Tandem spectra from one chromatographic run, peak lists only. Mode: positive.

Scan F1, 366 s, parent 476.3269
[191.106, 1000];
[309.204, 306];
[135.080, 290];
[148.073, 163];
[132.102, 153];
[147.076, 125];
[192.109, 120];
[107.048, 116];
[244.085, 116];
[245.097, 110];
[218.085, 108];
[310.214, 108];
[458.283, 98];
[184.996, 96];
[122.062, 90];
[154.068, 86];
[457.280, 86];
[163.076, 84]

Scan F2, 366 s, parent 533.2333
[362.127, 1000];
[399.112, 242];
[105.034, 202];
[503.134, 186];
[163.076, 153];
[363.127, 153];
[504.138, 123];
[381.098, 64];
[240.089, 55];
[521.143, 54];
[531.369, 51];
[295.085, 48];
[364.129, 44];
[149.057, 42];
[400.120, 42];
[319.042, 41];
[277.080, 39];
[294.099, 39]

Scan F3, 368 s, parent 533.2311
[362.128, 1000];
[105.033, 142];
[503.139, 141];
[363.130, 116];
[399.113, 100];
[163.075, 94];
[381.102, 55];
[364.126, 52];
[504.139, 41];
[400.113, 29];
[301.108, 27];
[521.153, 24];
[160.991, 22];
[283.025, 18];
[382.100, 18];
[401.124, 15];
[179.000, 13];
[164.078, 13]

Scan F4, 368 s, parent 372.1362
[105.033, 1000];
[163.075, 954];
[370.116, 389];
[370.367, 389];
[106.038, 204];
[283.264, 193];
[164.077, 120];
[310.096, 106];
[309.097, 95];
[295.022, 92];
[253.010, 90];
[295.049, 76];
[91.059, 65];
[254.016, 65];
[212.990, 60];
[293.028, 60];
[146.070, 57];
[281.256, 57]

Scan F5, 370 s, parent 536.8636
[227.202, 1000];
[534.356, 778];
[528.314, 407];
[534.857, 345];
[535.357, 345];
[525.840, 273];
[228.204, 236];
[526.346, 188];
[531.727, 132];
[528.822, 129];
[534.273, 121];
[133.085, 110];
[526.844, 110];
[535.281, 107];
[243.120, 104];
[534.475, 101];
[521.315, 95];
[193.069, 87]

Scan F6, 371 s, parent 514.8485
[227.201, 1000];
[512.341, 322];
[512.847, 302];
[228.203, 232];
[506.308, 221];
[503.832, 216];
[504.331, 159];
[506.809, 130];
[513.340, 122];
[183.173, 102];
[507.305, 102];
[479.339, 95];
[384.749, 82];
[133.084, 80];
[227.133, 80];
[499.358, 69];
[504.833, 69];
[146.101, 53]

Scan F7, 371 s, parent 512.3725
[227.200, 1000];
[228.201, 318];
[506.306, 294];
[504.331, 204];
[503.825, 194];
[133.087, 159];
[505.338, 135];
[506.816, 111];
[451.323, 96];
[221.141, 90];
[507.306, 82];
[510.335, 82];
[509.014, 80];
[219.088, 74];
[347.181, 74];
[167.141, 66];
[199.146, 66];
[345.260, 66]

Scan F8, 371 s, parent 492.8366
[227.200, 1000];
[484.292, 452];
[481.810, 361];
[490.332, 312];
[482.317, 300];
[490.832, 258];
[228.204, 244];
[484.791, 147];
[482.815, 79];
[133.084, 77];
[485.296, 63];
[188.110, 61];
[265.164, 61];
[491.245, 56];
[458.331, 54];
[129.051, 52];
[176.105, 50];
[252.121, 50]

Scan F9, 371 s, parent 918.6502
[227.200, 1000];
[789.989, 837];
[677.975, 750];
[565.959, 445];
[453.946, 309];
[321.930, 200];
[247.933, 189];
[228.203, 181];
[678.981, 163];
[433.945, 161];
[250.912, 154];
[543.958, 152];
[545.959, 147];
[341.934, 136];
[790.990, 130];
[319.933, 124];
[342.918, 106];
[901.573, 95]

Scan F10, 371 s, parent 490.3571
[227.200, 1000];
[481.818, 480];
[228.207, 256];
[484.293, 248];
[482.321, 177];
[484.798, 153];
[482.820, 148];
[487.692, 106];
[177.110, 103];
[419.173, 98];
[442.201, 84];
[231.119, 82];
[407.270, 79];
[471.341, 79];
[488.342, 79];
[488.032, 74];
[453.307, 71];
[478.948, 71]

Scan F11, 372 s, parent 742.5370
[227.200, 1000];
[725.470, 300];
[228.204, 238];
[726.467, 127];
[402.215, 64];
[740.496, 60];
[453.257, 58];
[727.482, 58];
[255.235, 54];
[365.128, 53];
[401.178, 53];
[347.225, 51];
[133.084, 45];
[191.113, 45];
[423.228, 45];
[468.881, 45];
[557.356, 45];
[305.169, 44]

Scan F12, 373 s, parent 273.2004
[255.175, 1000];
[197.132, 564];
[182.108, 550];
[256.177, 400];
[115.051, 293];
[225.127, 236];
[211.114, 229];
[129.072, 214];
[255.221, 214];
[196.990, 193];
[199.150, 186];
[115.069, 171];
[212.117, 171];
[257.250, 171];
[157.105, 164];
[181.098, 164];
[198.140, 164];
[156.093, 157]

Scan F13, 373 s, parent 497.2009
[287.021, 1000];
[91.054, 978];
[241.020, 645];
[343.086, 496];
[195.081, 459];
[494.678, 452];
[325.077, 415];
[251.037, 407];
[227.206, 385];
[253.024, 355];
[441.137, 341];
[196.083, 304];
[149.019, 296];
[268.061, 296];
[495.355, 281];
[269.013, 274];
[223.017, 267];
[185.110, 252]

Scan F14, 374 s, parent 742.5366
[227.200, 1000];
[739.494, 228];
[725.467, 203];
[727.415, 160];
[228.203, 148];
[740.493, 139];
[131.089, 122];
[117.095, 114];
[439.205, 114];
[191.140, 110];
[373.892, 110];
[397.254, 110];
[424.259, 105];
[443.204, 105];
[559.217, 105];
[603.927, 105];
[230.030, 101];
[242.910, 101]

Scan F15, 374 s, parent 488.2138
[297.064, 1000];
[279.052, 463];
[253.075, 433];
[227.195, 336];
[235.066, 336];
[465.206, 313];
[314.276, 306];
[91.055, 299];
[442.197, 291];
[315.069, 284];
[313.270, 261];
[419.181, 246];
[261.044, 239];
[469.335, 239];
[264.270, 231];
[313.038, 231];
[184.104, 216];
[458.001, 202]

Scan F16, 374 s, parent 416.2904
[319.285, 1000];
[320.288, 264];
[151.096, 248];
[133.085, 181];
[257.252, 53];
[152.104, 41];
[111.070, 39];
[215.145, 36];
[275.255, 36];
[241.233, 33];
[149.028, 32];
[321.295, 32];
[322.295, 32];
[121.064, 31];
[169.108, 31];
[232.128, 31];
[274.176, 30];
[265.155, 28]

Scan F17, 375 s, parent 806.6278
[789.558, 1000];
[790.562, 731];
[421.241, 616];
[255.235, 487];
[335.124, 487];
[804.994, 410];
[397.242, 359];
[514.055, 359];
[530.983, 359];
[391.269, 321];
[123.082, 295];
[153.082, 295];
[201.103, 295];
[244.234, 295];
[277.186, 295];
[352.296, 295];
[637.819, 295];
[804.491, 295]

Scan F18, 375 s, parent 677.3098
[365.136, 1000];
[674.505, 487];
[366.137, 389];
[675.508, 263];
[657.474, 182];
[133.087, 121];
[177.114, 81];
[367.138, 75];
[658.478, 73];
[163.076, 60];
[360.794, 60];
[265.166, 59];
[674.400, 54];
[255.229, 52];
[199.200, 43];
[324.371, 43];
[399.174, 43];
[369.801, 41]

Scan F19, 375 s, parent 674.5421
[365.136, 1000];
[657.476, 675];
[366.138, 273];
[163.076, 252];
[658.477, 245];
[349.181, 201];
[133.086, 197];
[177.112, 197];
[367.190, 136];
[659.498, 109];
[105.032, 101];
[255.233, 96];
[503.300, 96];
[117.092, 94];
[256.240, 90];
[672.382, 90];
[335.129, 88];
[221.141, 84]

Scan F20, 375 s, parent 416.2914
[319.284, 1000];
[151.095, 287];
[320.290, 150];
[133.088, 114];
[414.356, 114];
[227.218, 97];
[226.216, 78];
[321.292, 63];
[207.120, 48];
[108.083, 44];
[210.115, 43];
[383.280, 43];
[95.085, 41];
[135.110, 41];
[141.112, 41];
[173.060, 41];
[277.004, 41];
[399.264, 41]

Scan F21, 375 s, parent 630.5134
[613.454, 1000];
[614.453, 518];
[133.085, 467];
[177.113, 405];
[615.456, 333];
[335.125, 287];
[243.232, 267];
[324.361, 256];
[382.822, 246];
[288.266, 236];
[415.249, 179];
[628.377, 179];
[287.254, 169];
[496.979, 159];
[131.073, 154];
[316.788, 154];
[309.193, 144];
[360.807, 144]

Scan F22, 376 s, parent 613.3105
[335.126, 1000];
[133.085, 357];
[301.142, 339];
[337.102, 188];
[177.093, 152];
[336.129, 140];
[287.259, 137];
[337.135, 137];
[459.280, 137];
[401.221, 125];
[177.113, 116];
[316.790, 113];
[317.277, 113];
[221.139, 107];
[416.250, 107];
[273.170, 92];
[361.305, 92];
[283.190, 83]

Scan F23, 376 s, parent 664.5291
[655.975, 1000];
[133.084, 840];
[365.135, 768];
[430.384, 697];
[255.234, 625];
[544.504, 590];
[624.355, 554];
[639.324, 554];
[339.157, 518];
[389.347, 518];
[368.391, 500];
[460.402, 482];
[261.024, 465];
[551.939, 465];
[360.308, 447];
[371.156, 447];
[504.815, 447];
[602.437, 447]

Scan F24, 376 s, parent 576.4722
[301.142, 1000];
[574.353, 954];
[567.928, 764];
[568.422, 719];
[279.159, 595];
[569.428, 483];
[557.336, 438];
[280.159, 416];
[205.088, 371];
[402.801, 359];
[409.247, 315];
[340.353, 303];
[435.222, 303];
[123.114, 281];
[135.089, 281];
[573.916, 281];
[574.935, 281];
[463.853, 269]

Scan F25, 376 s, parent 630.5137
[613.451, 1000];
[133.085, 516];
[614.456, 325];
[317.176, 243];
[177.113, 182];
[287.257, 143];
[243.233, 134];
[459.280, 118];
[615.458, 118];
[265.165, 116];
[117.090, 114];
[155.182, 93];
[178.119, 91];
[353.212, 84];
[283.174, 82];
[318.179, 82];
[331.285, 82];
[375.300, 70]

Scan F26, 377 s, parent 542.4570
[525.400, 1000];
[526.403, 436];
[371.227, 181];
[243.233, 153];
[287.257, 143];
[133.086, 139];
[177.111, 108];
[117.090, 85];
[309.190, 74];
[265.163, 69];
[221.140, 67];
[481.375, 58];
[527.399, 53];
[353.215, 46];
[134.088, 45];
[199.208, 42];
[255.225, 41];
[283.177, 40]

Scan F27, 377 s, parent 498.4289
[481.373, 1000];
[327.201, 353];
[482.373, 246];
[133.087, 226];
[287.258, 188];
[243.231, 129];
[221.138, 116];
[177.113, 110];
[483.383, 83];
[155.176, 66];
[199.200, 64];
[328.200, 56];
[288.258, 52];
[227.125, 41];
[349.287, 41];
[437.345, 36];
[101.116, 33];
[265.169, 31]

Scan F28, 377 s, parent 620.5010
[612.954, 1000];
[611.953, 852];
[612.456, 511];
[416.377, 267];
[255.231, 252];
[293.207, 252];
[404.842, 244];
[588.527, 244];
[287.141, 237];
[135.041, 230];
[618.294, 230];
[563.512, 207];
[505.973, 200];
[488.433, 193];
[185.138, 178];
[257.238, 178];
[281.179, 178];
[414.706, 178]

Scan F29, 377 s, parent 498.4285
[481.373, 1000];
[482.376, 271];
[327.201, 212];
[177.112, 173];
[133.085, 136];
[243.232, 108];
[287.258, 107];
[199.206, 69];
[221.138, 69];
[328.206, 57];
[437.349, 51];
[483.379, 45];
[265.167, 38];
[117.090, 32];
[239.151, 31];
[283.177, 31];
[244.235, 29];
[393.319, 26]

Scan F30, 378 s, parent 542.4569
[525.399, 1000];
[526.404, 323];
[177.112, 236];
[371.226, 219];
[133.086, 190];
[287.259, 158];
[243.232, 157];
[221.138, 91];
[155.181, 90];
[265.163, 70];
[199.206, 61];
[316.776, 49];
[284.172, 47];
[339.304, 46];
[372.235, 46];
[527.407, 46];
[331.284, 44];
[338.785, 41]

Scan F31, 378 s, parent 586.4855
[569.428, 1000];
[133.086, 272];
[287.257, 252];
[570.426, 212];
[415.255, 206];
[177.113, 186];
[243.233, 166];
[227.201, 134];
[255.230, 126];
[324.360, 126];
[222.143, 121];
[571.433, 111];
[265.168, 101];
[287.144, 101];
[391.820, 101];
[525.404, 93];
[221.137, 91];
[327.199, 86]

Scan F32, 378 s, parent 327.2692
[161.097, 1000];
[135.043, 642];
[285.279, 251];
[118.078, 180];
[136.047, 138];
[183.102, 127];
[146.075, 124];
[105.065, 121];
[117.067, 121];
[302.073, 107];
[147.083, 96];
[293.210, 93];
[91.053, 87];
[325.325, 85];
[286.287, 76];
[89.039, 70];
[228.140, 70];
[136.115, 68]

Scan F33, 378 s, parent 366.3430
[349.295, 1000];
[195.122, 662];
[350.298, 240];
[133.085, 238];
[177.111, 170];
[305.272, 142];
[345.212, 137];
[243.231, 122];
[199.206, 95];
[155.182, 79];
[196.122, 56];
[244.233, 50];
[227.208, 49];
[267.226, 48];
[209.079, 45];
[288.254, 45];
[107.070, 41];
[233.222, 41]

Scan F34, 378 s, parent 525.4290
[227.201, 1000];
[133.086, 382];
[523.895, 252];
[177.111, 199];
[371.221, 192];
[221.143, 186];
[265.167, 161];
[272.752, 161];
[510.370, 161];
[287.255, 145];
[316.776, 132];
[228.203, 120];
[405.337, 120];
[509.367, 120];
[310.340, 117];
[339.290, 114];
[444.409, 110];
[283.173, 107]

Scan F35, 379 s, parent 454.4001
[437.347, 1000];
[283.175, 252];
[133.085, 246];
[438.350, 194];
[177.113, 153];
[243.231, 150];
[287.258, 80];
[284.181, 65];
[155.180, 44];
[195.124, 44];
[392.175, 44];
[239.150, 43];
[393.325, 43];
[199.205, 39];
[369.161, 38];
[136.921, 36];
[221.140, 34];
[439.351, 34]

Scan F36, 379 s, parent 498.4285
[481.372, 1000];
[327.204, 347];
[177.109, 272];
[133.086, 252];
[227.202, 190];
[243.231, 140];
[287.261, 140];
[496.344, 127];
[221.136, 122];
[482.374, 120];
[228.204, 112];
[328.209, 102];
[483.382, 97];
[288.259, 90];
[437.347, 88];
[283.181, 80];
[368.384, 80];
[273.255, 73]

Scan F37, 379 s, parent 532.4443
[523.901, 1000];
[524.402, 526];
[524.906, 138];
[387.241, 136];
[125.098, 107];
[513.346, 105];
[324.360, 103];
[388.240, 88];
[227.125, 86];
[530.337, 78];
[343.251, 75];
[375.329, 67];
[430.395, 67];
[444.402, 67];
[490.402, 67];
[512.377, 67];
[380.268, 61];
[405.330, 61]

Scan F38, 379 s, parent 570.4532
[227.200, 1000];
[553.396, 195];
[554.397, 129];
[535.327, 125];
[309.279, 116];
[228.205, 104];
[553.334, 102];
[255.231, 96];
[271.227, 73];
[555.406, 65];
[560.377, 62];
[133.084, 59];
[517.314, 54];
[536.327, 54];
[562.347, 54];
[365.234, 53];
[221.133, 51];
[363.265, 50]

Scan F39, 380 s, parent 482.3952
[227.201, 1000];
[465.342, 216];
[228.204, 190];
[133.087, 91];
[466.347, 61];
[177.113, 45];
[229.209, 42];
[339.289, 37];
[221.133, 36];
[271.152, 36];
[479.867, 36];
[402.358, 33];
[480.381, 33];
[317.277, 32];
[390.326, 32];
[409.287, 30];
[297.153, 28];
[403.284, 28]

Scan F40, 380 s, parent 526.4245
[227.201, 1000];
[228.205, 344];
[509.368, 276];
[510.373, 154];
[184.073, 142];
[524.377, 128];
[177.112, 125];
[316.769, 95];
[133.085, 89];
[165.094, 80];
[416.380, 80];
[341.312, 72];
[134.091, 66];
[155.100, 66];
[508.336, 64];
[192.098, 58];
[210.113, 58];
[361.307, 58]

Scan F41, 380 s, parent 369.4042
[324.326, 1000];
[325.333, 433];
[345.208, 401];
[227.128, 300];
[350.294, 280];
[177.117, 172];
[347.208, 159];
[243.207, 147];
[346.247, 147];
[195.119, 140];
[268.256, 140];
[291.887, 140];
[367.360, 134];
[174.132, 127];
[218.206, 127];
[349.310, 127];
[367.141, 127];
[247.176, 121]

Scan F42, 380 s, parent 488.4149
[479.874, 1000];
[480.373, 875];
[481.375, 320];
[480.879, 287];
[485.354, 157];
[474.414, 130];
[424.292, 125];
[419.177, 122];
[430.394, 106];
[368.392, 103];
[401.173, 100];
[486.313, 95];
[336.236, 92];
[416.367, 92];
[287.146, 89];
[468.319, 84];
[485.948, 84];
[386.361, 81]

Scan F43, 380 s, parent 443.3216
[363.312, 1000];
[364.317, 496];
[133.086, 386];
[195.122, 379];
[435.845, 324];
[416.372, 317];
[310.345, 303];
[315.180, 241];
[399.181, 228];
[312.043, 200];
[258.996, 193];
[114.135, 179];
[381.165, 179];
[436.348, 172];
[199.130, 165];
[113.130, 159];
[134.086, 159];
[187.151, 159]

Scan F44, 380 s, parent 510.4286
[501.885, 1000];
[502.388, 472];
[227.200, 274];
[508.328, 148];
[369.807, 127];
[403.365, 121];
[502.888, 106];
[133.086, 103];
[507.323, 92];
[503.363, 90];
[245.139, 74];
[503.398, 74];
[507.002, 74];
[380.264, 71];
[165.099, 69];
[316.770, 69];
[386.740, 66];
[501.315, 66]

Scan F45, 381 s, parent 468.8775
[457.862, 1000];
[466.875, 976];
[466.375, 959];
[458.362, 585];
[458.868, 577];
[324.363, 439];
[276.214, 423];
[386.293, 415];
[431.311, 268];
[371.276, 260];
[413.310, 244];
[256.114, 228];
[296.339, 228];
[316.767, 228];
[145.127, 220];
[233.122, 220];
[431.411, 211];
[458.201, 211]

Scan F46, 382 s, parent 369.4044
[324.325, 1000];
[227.127, 844];
[327.197, 300];
[345.207, 276];
[325.325, 254];
[346.213, 159];
[133.085, 138];
[121.065, 131];
[367.371, 131];
[363.216, 113];
[347.205, 102];
[231.205, 99];
[351.152, 99];
[229.139, 95];
[328.199, 88];
[109.098, 81];
[185.022, 81];
[268.891, 81]

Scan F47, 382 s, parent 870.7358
[336.237, 1000];
[380.266, 670];
[424.285, 468];
[324.359, 427];
[292.212, 403];
[716.926, 395];
[562.500, 315];
[868.573, 307];
[255.227, 298];
[310.347, 298];
[325.368, 298];
[606.527, 298];
[232.189, 290];
[381.235, 290];
[311.364, 282];
[296.329, 274];
[705.940, 242];
[778.942, 242]

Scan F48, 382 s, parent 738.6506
[255.231, 1000];
[735.951, 875];
[248.186, 604];
[292.213, 562];
[324.362, 510];
[727.441, 427];
[116.106, 417];
[736.448, 365];
[201.114, 354];
[256.236, 344];
[221.137, 333];
[516.449, 333];
[321.131, 313];
[518.471, 313];
[210.115, 292];
[719.448, 281];
[121.066, 260];
[189.128, 260]

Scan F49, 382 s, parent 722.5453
[705.481, 1000];
[706.488, 756];
[379.154, 600];
[380.151, 522];
[247.204, 422];
[366.137, 422];
[256.235, 389];
[365.129, 333];
[467.341, 300];
[110.075, 289];
[135.079, 289];
[163.084, 289];
[223.135, 289];
[599.416, 278];
[720.552, 278];
[119.088, 267];
[162.058, 267];
[309.191, 267]

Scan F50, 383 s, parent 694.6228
[324.361, 1000];
[255.230, 820];
[379.153, 331];
[325.359, 293];
[221.141, 286];
[692.423, 271];
[692.949, 263];
[204.157, 248];
[124.079, 226];
[292.211, 226];
[338.113, 226];
[310.343, 218];
[432.241, 218];
[691.952, 218];
[336.239, 210];
[171.144, 203];
[581.052, 203];
[349.217, 195]

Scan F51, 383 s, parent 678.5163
[661.451, 1000];
[365.137, 686];
[338.105, 385];
[133.085, 349];
[662.451, 331];
[379.151, 266];
[366.138, 254];
[505.364, 231];
[335.258, 225];
[255.227, 213];
[663.459, 201];
[122.070, 189];
[335.125, 189];
[369.168, 178];
[380.152, 172];
[152.060, 166];
[368.197, 166];
[500.389, 166]

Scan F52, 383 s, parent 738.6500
[324.362, 1000];
[255.231, 864];
[336.242, 536];
[736.454, 409];
[116.106, 373];
[727.952, 345];
[248.187, 336];
[528.343, 273];
[727.463, 273];
[736.981, 264];
[247.208, 255];
[321.250, 245];
[401.222, 236];
[539.317, 236];
[679.355, 236];
[308.884, 227];
[340.354, 227];
[310.345, 218]

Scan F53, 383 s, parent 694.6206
[255.231, 1000];
[116.106, 520];
[324.358, 520];
[379.152, 342];
[311.346, 284];
[692.456, 284];
[683.966, 252];
[337.106, 244];
[175.130, 236];
[284.835, 236];
[384.219, 228];
[123.118, 211];
[343.384, 211];
[683.434, 211];
[142.096, 203];
[339.258, 203];
[410.821, 203];
[593.366, 203]

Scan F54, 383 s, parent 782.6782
[324.368, 1000];
[296.330, 927];
[255.234, 675];
[292.210, 650];
[779.969, 518];
[780.492, 458];
[265.171, 446];
[516.467, 398];
[771.475, 373];
[327.374, 361];
[103.095, 349];
[290.205, 349];
[357.890, 349];
[380.256, 349];
[683.437, 325];
[100.119, 313];
[278.204, 313];
[681.497, 313]

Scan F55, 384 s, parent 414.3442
[271.154, 1000];
[272.157, 385];
[397.296, 349];
[121.066, 136];
[369.164, 136];
[371.236, 124];
[209.113, 121];
[133.086, 115];
[371.295, 109];
[398.300, 104];
[165.093, 101];
[370.164, 95];
[175.107, 77];
[227.128, 77];
[399.305, 74];
[107.046, 71];
[119.081, 71];
[158.063, 71]

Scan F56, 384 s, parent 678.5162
[661.452, 1000];
[365.137, 388];
[662.452, 320];
[247.205, 299];
[379.151, 284];
[133.084, 275];
[177.112, 169];
[663.456, 133];
[617.419, 124];
[337.101, 118];
[641.469, 107];
[221.135, 104];
[121.062, 101];
[291.230, 101];
[349.183, 95];
[535.308, 92];
[366.143, 86];
[617.349, 86]

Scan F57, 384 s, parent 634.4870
[617.428, 1000];
[618.428, 459];
[177.111, 264];
[337.113, 232];
[133.087, 214];
[319.227, 200];
[221.144, 173];
[335.133, 173];
[553.287, 168];
[619.429, 164];
[338.110, 159];
[273.219, 155];
[291.229, 155];
[339.219, 155];
[121.064, 150];
[323.190, 141];
[491.285, 136];
[340.183, 132]

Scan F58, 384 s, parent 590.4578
[573.399, 1000];
[574.400, 323];
[133.087, 310];
[447.255, 244];
[177.115, 237];
[147.081, 190];
[359.215, 149];
[581.435, 127];
[291.228, 120];
[135.080, 114];
[290.219, 114];
[221.138, 108];
[529.373, 108];
[258.202, 92];
[121.065, 89];
[308.716, 89];
[317.243, 89];
[436.812, 89]

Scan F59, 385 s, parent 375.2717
[177.091, 1000];
[163.074, 362];
[178.093, 298];
[373.397, 213];
[109.032, 177];
[119.051, 170];
[105.031, 163];
[121.100, 163];
[227.058, 163];
[162.917, 156];
[164.076, 156];
[147.061, 149];
[227.204, 149];
[115.080, 142];
[283.280, 142];
[331.216, 142];
[331.264, 142];
[359.249, 142]

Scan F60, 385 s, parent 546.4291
[529.372, 1000];
[530.378, 375];
[403.233, 270];
[133.086, 254];
[315.181, 213];
[121.064, 203];
[291.230, 179];
[221.138, 159];
[531.371, 152];
[177.113, 128];
[210.116, 128];
[165.093, 125];
[485.344, 122];
[498.210, 111];
[287.704, 108];
[468.406, 105];
[527.328, 98];
[102.070, 95]

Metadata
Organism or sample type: Homo sapiens
Acquired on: maXis
Material: skin swab
Title: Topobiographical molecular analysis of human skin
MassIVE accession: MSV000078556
